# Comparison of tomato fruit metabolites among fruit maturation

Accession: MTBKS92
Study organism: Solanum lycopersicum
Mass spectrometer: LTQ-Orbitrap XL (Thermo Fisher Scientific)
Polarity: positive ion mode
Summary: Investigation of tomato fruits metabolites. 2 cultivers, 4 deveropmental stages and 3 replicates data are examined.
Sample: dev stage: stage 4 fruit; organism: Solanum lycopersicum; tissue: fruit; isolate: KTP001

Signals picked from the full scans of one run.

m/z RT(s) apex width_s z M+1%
205.143 742 1.2e5 11 1 15
336.155 742 1.1e5 12 2 23
264.147 742 7.3e4 11 - -
367.196 742 5.1e4 15 - -
131.049 742 4.0e4 12 - -
190.053 742 3.8e4 198 - -
190.049 742 3.7e4 111 - -
190.068 742 3.5e4 268 - -
393.103 743 9.3e4 17 1 22
231.050 743 7.0e4 17 - -
408.223 743 6.2e4 24 - -
249.060 743 3.9e4 16 - -
219.144 743 3.5e4 14 - -
375.092 743 3.5e4 19 - -
411.113 745 2.0e5 17 1 14
219.153 745 3.7e4 14 - -
596.219 746 1.3e5 11 1 23
199.180 746 1.0e5 18 - -
163.039 746 5.4e4 14 - -
717.185 748 3.7e4 8 - -
327.011 750 5.3e4 18 - -
578.096 755 4.5e4 31 - -
201.112 757 6.3e4 19 - -
192.066 757 4.0e4 92 - -
188.128 759 4.6e4 14 - -
170.118 759 4.6e4 10 - -
525.218 759 4.4e4 11 - -
578.082 759 4.2e4 28 - -
578.243 759 3.8e4 7 - -
363.165 759 3.5e4 12 - -
543.155 760 8.1e4 22 1 18
503.223 760 6.3e4 12 1 40
364.233 760 4.1e4 121 - -
190.064 760 3.5e4 90 - -
578.144 760 3.5e4 37 - -
578.279 762 4.0e4 7 - -
462.233 762 4.0e4 10 - -
486.197 762 3.9e4 12 - -
578.107 764 5.5e4 16 - -
227.164 764 4.1e4 26 - -
295.102 765 5.7e4 14 - -
340.158 767 6.2e4 12 - -
712.266 769 1.1e5 15 1 42
358.168 769 9.8e4 9 - -
578.124 769 4.7e4 45 - -
462.176 770 2.4e5 11 1 20
444.165 770 2.1e5 12 1 25
540.229 770 1.1e5 12 1 22
273.170 770 6.9e4 19 - -
318.227 770 5.4e4 29 - -
147.044 774 7.8e4 14 - -
339.107 776 2.1e5 16 1 22
155.107 776 7.9e4 71 - -
172.133 776 6.5e4 25 - -
237.149 776 4.6e4 26 - -
578.068 776 3.9e4 14 - -
207.138 776 3.7e4 25 - -
199.183 778 5.1e4 14 - -
408.223 778 4.9e4 11 - -
577.860 778 3.9e4 14 - -
272.222 779 6.8e4 13 - -
209.154 781 1.2e5 14 - -
286.111 781 1.2e5 11 - -
304.121 781 6.7e4 11 - -
191.143 781 6.0e4 13 - -
327.012 783 5.0e4 20 - -
578.235 783 3.8e4 5 - -
235.176 785 4.6e4 32 - -
654.297 787 9.9e4 11 1 29
327.019 787 6.4e4 11 - -
189.127 787 4.5e4 15 - -
693.235 787 3.7e4 18 - -
652.281 789 7.9e4 13 1 48
290.196 789 6.5e4 79 - -
235.184 789 5.4e4 16 - -
264.147 789 3.8e4 11 - -
506.223 789 3.6e4 13 1 27
337.187 790 5.2e4 9 - -
742.213 792 7.9e4 11 1 30
577.981 794 3.7e4 13 - -
578.034 794 3.7e4 31 - -
492.186 798 2.8e5 11 1 25
199.180 798 9.6e4 41 - -
406.134 798 4.3e4 11 - -
213.076 798 3.5e4 18 - -
199.181 800 8.5e4 18 - -
432.280 800 5.5e4 13 - -
635.266 801 4.0e4 9 - -
578.226 803 4.7e4 24 - -
326.207 803 3.5e4 11 - -
153.127 805 1.1e5 12 - -
419.191 805 8.4e4 12 1 20
437.202 805 7.9e4 12 1 22
327.013 807 5.4e4 9 - -
577.943 807 4.4e4 27 - -
420.223 808 8.2e4 18 1 28
232.191 808 7.4e4 12 - -
577.890 808 4.0e4 34 - -
258.170 810 1.2e5 21 1 14
335.124 810 9.0e4 11 1 15
240.159 810 7.1e4 20 - -
358.168 814 9.5e4 11 - -
448.181 814 6.4e4 14 - -
340.158 814 5.2e4 14 - -
288.181 816 5.3e4 38 - -
368.155 819 1.3e5 15 1 16
229.143 819 1.2e5 16 1 14
274.201 819 1.2e5 16 1 14
630.203 819 4.0e4 13 - -
199.175 821 6.2e4 13 - -
453.233 823 4.5e4 7 - -
375.165 825 5.1e4 13 - -
410.202 825 4.7e4 13 - -
406.243 826 4.8e4 15 - -
614.208 828 7.5e4 11 - -
430.134 828 4.5e4 13 - -
181.122 830 5.9e4 20 - -
327.041 830 5.1e4 13 - -
199.133 830 3.9e4 16 - -
578.192 830 3.5e4 22 - -
378.212 832 4.7e4 16 - -
652.281 834 6.4e4 11 1 29
327.035 834 6.3e4 27 - -
235.176 834 5.2e4 27 - -
648.271 836 2.1e5 18 1 27
516.229 836 1.3e5 13 1 24
135.117 836 1.1e5 13 - -
153.127 836 1.0e5 13 - -
327.047 836 4.6e4 15 - -
333.191 836 4.4e4 11 - -
315.180 836 3.8e4 16 - -
374.144 837 3.3e5 15 1 17
492.186 837 3.1e5 11 1 24
225.149 837 8.9e4 15 1 11
473.202 837 8.3e4 15 1 29
197.117 837 5.5e4 22 - -
107.086 837 5.1e4 13 - -
504.186 837 4.1e4 11 - -
578.263 837 3.5e4 20 - -
474.176 839 2.0e5 11 1 23
476.191 839 1.4e5 13 1 38
387.201 839 1.4e5 11 1 22
207.138 839 7.3e4 13 - -
578.161 839 3.6e4 26 - -
638.244 841 8.7e4 13 1 31
578.339 841 3.8e4 11 - -
444.244 845 9.2e4 15 1 19
265.165 845 4.5e4 11 - -
502.228 845 4.3e4 11 - -
422.202 847 2.8e5 15 1 17
615.241 847 7.6e4 11 1 26
207.102 847 6.2e4 15 - -
366.212 847 5.0e4 11 - -
327.027 847 5.0e4 20 - -
243.123 848 1.7e5 15 1 18
225.112 848 8.8e4 15 - -
199.177 848 6.9e4 59 - -
187.133 848 6.8e4 15 - -
335.184 848 6.7e4 9 2 24
556.204 850 5.8e4 11 - -
221.154 850 3.8e4 11 - -
418.243 852 2.2e5 11 1 19
401.217 852 1.1e5 11 1 17
239.164 852 9.8e4 11 - -
203.143 852 6.8e4 13 - -
235.176 852 5.2e4 9 - -
544.232 852 4.1e4 7 - -
358.168 854 8.6e4 11 - -
369.118 854 5.9e4 12 - -
340.158 854 4.8e4 11 - -
177.055 854 3.8e4 18 - -
204.105 856 1.4e5 12 1 9
249.060 856 5.0e4 18 - -
189.127 857 4.0e4 16 - -
411.113 859 1.1e5 27 1 17
364.197 859 6.6e4 14 - -
490.228 859 5.2e4 10 1 25
543.156 859 5.2e4 12 - -
327.020 859 4.6e4 20 - -
455.191 859 3.9e4 10 - -
354.176 861 1.1e5 16 - -
185.117 861 5.7e4 22 - -
318.227 861 4.5e4 27 - -
578.062 861 3.8e4 14 - -
289.165 863 3.5e4 107 - -
473.213 864 1.9e5 11 1 21
629.257 864 1.1e5 11 1 28
578.119 864 3.7e4 13 - -
456.186 866 1.7e5 11 1 26
327.008 866 6.3e4 11 - -
283.190 866 5.7e4 11 - -
578.053 866 3.8e4 9 - -
761.250 868 5.5e4 9 - -
643.272 868 5.2e4 9 1 53
393.103 872 7.2e4 13 - -
578.093 872 3.5e4 11 - -
476.307 873 7.0e4 11 - -
479.202 873 6.5e4 9 1 26
231.050 873 4.4e4 23 - -
327.046 877 4.7e4 11 - -
